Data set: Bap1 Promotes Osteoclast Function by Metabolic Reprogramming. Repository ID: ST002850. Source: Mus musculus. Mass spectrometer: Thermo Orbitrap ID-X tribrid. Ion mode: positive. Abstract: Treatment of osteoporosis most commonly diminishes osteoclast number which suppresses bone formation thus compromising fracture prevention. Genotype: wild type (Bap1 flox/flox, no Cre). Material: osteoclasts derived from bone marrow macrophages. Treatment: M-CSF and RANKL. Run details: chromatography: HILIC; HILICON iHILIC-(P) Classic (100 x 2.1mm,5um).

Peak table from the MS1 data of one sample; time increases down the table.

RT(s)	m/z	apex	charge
248	478.302	1.0e4	-
248	291.999	1.0e4	-
249	302.305	5.8e4	-
249	843.421	5.7e4	-
249	81.045	4.1e4	-
249	148.097	3.5e4	-
249	141.113	3.3e4	-
249	181.064	3.3e4	-
249	168.066	3.2e4	-
249	144.081	2.9e4	-
249	543.362	2.9e4	-
249	530.282	2.8e4	-
249	521.261	2.8e4	-
249	412.690	2.6e4	-
249	325.122	2.5e4	-
249	96.044	2.4e4	-
249	167.081	1.9e4	-
249	158.154	1.6e4	-
249	601.320	1.4e4	-
249	708.073	1.4e4	-
249	563.355	1.4e4	-
249	151.096	1.3e4	-
249	110.060	1.2e4	-
249	238.093	9.9e3	-
249	139.087	9.6e3	-
249	331.161	9.0e3	-
251	248.149	8.5e4	-
251	597.157	3.4e4	-
251	474.329	2.2e4	-
251	642.337	2.1e4	-
251	538.281	1.7e4	-
251	214.253	1.3e4	-
251	685.436	1.1e4	-
251	424.219	1.1e4	-
253	499.251	8.0e4	1
253	873.430	5.6e4	1
253	656.398	3.3e4	-
253	782.569	3.3e4	-
253	174.124	2.5e4	-
253	599.376	2.4e4	-
253	301.151	1.9e4	-
253	732.554	1.9e4	-
253	126.055	1.6e4	-
253	488.290	1.6e4	-
253	237.090	1.5e4	-
253	502.262	1.1e4	-
253	588.299	7.2e3	-
255	526.262	1.3e5	1
255	630.359	4.3e4	2
255	429.234	3.2e4	-
255	644.398	2.4e4	-
255	388.275	2.2e4	-
255	179.048	1.7e4	-
255	300.290	1.5e4	-
255	729.357	1.4e4	-
255	132.066	9.4e3	-
255	194.117	9.3e3	-
255	185.092	9.2e3	-
255	473.328	8.8e3	-
255	249.070	7.6e3	-
257	98.071	9.4e4	-
257	495.766	8.8e4	2
257	458.272	5.2e4	-
257	170.118	4.7e4	-
257	258.181	3.7e4	-
257	481.204	3.1e4	-
257	767.897	3.1e4	-
257	194.070	2.5e4	-
257	387.235	2.4e4	-
257	347.156	1.8e4	-
257	596.315	1.6e4	-
257	990.524	1.5e4	-
257	804.390	1.4e4	-
257	545.329	1.4e4	-
257	445.241	1.3e4	-
257	502.335	1.1e4	-
258	587.261	1.2e5	-
258	525.255	1.1e5	-
258	651.317	8.2e4	1
258	227.114	6.3e4	-
258	361.172	2.9e4	-
258	417.234	2.4e4	-
258	93.045	2.3e4	-
258	715.377	1.5e4	-
258	343.042	1.5e4	-
258	310.550	1.4e4	-
258	160.108	1.3e4	-
258	282.191	1.1e4	-
258	284.047	9.6e3	-
260	133.032	1.8e5	-
260	387.271	1.0e5	-
260	722.888	8.9e4	2
260	104.053	6.8e4	-
260	129.102	4.3e4	-
260	687.215	3.1e4	-
260	416.214	2.8e4	-
260	102.055	2.0e4	-
260	720.055	1.9e4	-
260	516.314	1.9e4	-
260	393.177	1.9e4	-
260	462.220	1.7e4	-
260	359.229	1.5e4	-
260	431.261	1.3e4	-
260	553.557	1.3e4	-
260	591.350	1.3e4	-
260	203.085	1.1e4	-
262	371.192	7.1e4	1
262	605.063	5.8e4	-
262	597.332	5.8e4	2
262	472.555	4.5e4	-
262	484.689	4.4e4	-
262	420.551	3.8e4	-
262	495.063	3.4e4	-
262	471.557	3.0e4	-
262	269.113	2.9e4	-
262	488.319	2.9e4	-
262	755.393	2.8e4	1
262	260.124	2.7e4	-
262	431.225	2.1e4	-
262	286.044	1.8e4	-
262	522.304	1.4e4	-
262	610.056	1.4e4	-
262	72.081	7.9e3	-
264	688.156	1.4e5	-
264	358.197	6.4e4	1
264	322.107	5.4e4	-
264	402.198	4.7e4	-
264	608.059	4.1e4	-
264	503.246	3.7e4	-
264	531.350	3.6e4	-
264	200.237	2.7e4	-
264	502.298	2.6e4	-
264	424.208	2.6e4	-
264	555.325	2.3e4	-
264	343.006	2.3e4	-
264	654.346	2.2e4	-
264	363.553	2.2e4	-
264	249.673	2.1e4	-
264	485.235	1.8e4	-
264	487.230	1.7e4	-
264	398.203	1.6e4	-
264	870.079	1.5e4	-
264	258.108	1.5e4	-
264	488.235	1.5e4	-
264	555.554	1.5e4	-
264	393.213	1.5e4	-
264	504.266	1.5e4	-
264	128.071	1.4e4	-
264	473.235	1.3e4	-
264	706.413	1.2e4	-
264	169.097	1.2e4	-
264	379.182	1.1e4	-
264	420.209	1.1e4	-
265	205.097	2.1e5	-
265	502.324	1.6e5	1
265	498.340	6.2e4	1
265	184.072	6.2e4	-
265	607.060	5.9e4	-
265	419.552	5.2e4	-
265	418.554	5.1e4	-
265	444.318	5.0e4	1
265	566.293	4.5e4	-
265	574.129	4.2e4	-
265	472.324	4.1e4	-
265	580.309	3.7e4	-
265	770.938	3.1e4	-
265	403.255	2.8e4	-
265	488.272	2.8e4	-
265	603.066	2.5e4	-
265	871.078	2.5e4	-
265	662.061	2.3e4	-
265	397.172	2.2e4	-
265	156.077	1.8e4	-
265	876.070	1.7e4	-
265	215.139	1.4e4	-
265	464.287	1.3e4	-
265	109.076	1.0e4	-
265	585.372	9.2e3	-
265	551.561	9.1e3	-
265	573.361	8.1e3	-
267	707.076	1.8e5	-
267	552.060	1.7e5	-
267	714.065	1.6e5	-
267	541.371	1.4e5	1
267	458.309	1.3e5	1
267	559.356	1.3e5	1
267	499.057	1.2e5	-
267	694.347	8.0e4	2
267	550.063	7.7e4	-
267	710.071	7.2e4	-
267	442.060	6.9e4	-
267	407.229	6.4e4	-
267	650.853	5.7e4	2
267	447.052	5.6e4	-
267	360.188	5.2e4	-
267	296.124	4.2e4	-
267	503.051	3.7e4	-
267	530.330	3.6e4	-
267	392.052	3.0e4	-
267	110.071	2.8e4	-
